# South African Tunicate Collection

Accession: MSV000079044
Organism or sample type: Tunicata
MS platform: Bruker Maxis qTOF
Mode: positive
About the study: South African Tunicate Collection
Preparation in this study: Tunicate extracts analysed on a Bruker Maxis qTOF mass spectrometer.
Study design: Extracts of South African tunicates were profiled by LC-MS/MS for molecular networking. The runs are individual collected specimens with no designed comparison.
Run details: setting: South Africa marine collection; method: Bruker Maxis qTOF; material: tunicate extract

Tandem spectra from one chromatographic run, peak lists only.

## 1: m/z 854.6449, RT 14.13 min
Top [above 70% of base peak]: 854.651 | Mid [10-30%]: 743.530 742.520 | Low [below 10%]: 851.489 799.604 630.401 612.379 267.160 265.969 122.092

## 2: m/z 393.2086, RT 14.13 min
Top [above 70% of base peak]: 393.209 | Low [below 10%]: 391.289 391.194 390.232 375.183 235.142 158.963

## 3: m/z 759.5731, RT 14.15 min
Top [above 70% of base peak]: 759.577 | High [30-70%]: 647.452 | Mid [10-30%]: 648.453 | Low [below 10%]: 757.576 757.168 756.008 649.453 560.037 536.331 535.326 517.314 423.202 365.807 226.954 184.074 160.962 116.125 100.112

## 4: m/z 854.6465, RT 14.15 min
Top [above 70% of base peak]: 854.651 | Mid [10-30%]: 743.531 742.524 630.401 | Low [below 10%]: 851.779 851.537 849.724 744.490 612.381 226.952 123.093 122.099

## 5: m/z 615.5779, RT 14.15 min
Top [above 70% of base peak]: 613.344 | High [30-70%]: 615.582 | Mid [10-30%]: 612.330 226.952 | Low [below 10%]: 596.584 497.288 481.262 413.258 347.143

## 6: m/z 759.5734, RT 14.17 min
Top [above 70% of base peak]: 759.576 | Mid [10-30%]: 647.456 | Low [below 10%]: 755.489 692.614 650.500 649.461 648.454 537.329 536.328 535.325 517.304 498.913 226.952 184.076 181.944 181.050 166.058 158.968

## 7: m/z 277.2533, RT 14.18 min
Top [above 70% of base peak]: 277.254 | Mid [10-30%]: 275.237 254.067 171.974 | Low [below 10%]: 275.176 275.120 220.094 203.152 149.100 136.093 121.075 107.888

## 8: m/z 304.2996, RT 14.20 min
Top [above 70% of base peak]: 304.301 | Mid [10-30%]: 212.242

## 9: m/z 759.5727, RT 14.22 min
Top [above 70% of base peak]: 184.075 | Mid [10-30%]: 759.564 577.557 | Low [below 10%]: 757.583 757.088 756.550 755.539 729.912 647.448 502.343 337.265 325.283 311.265 306.039 253.103 168.078 124.998 118.891
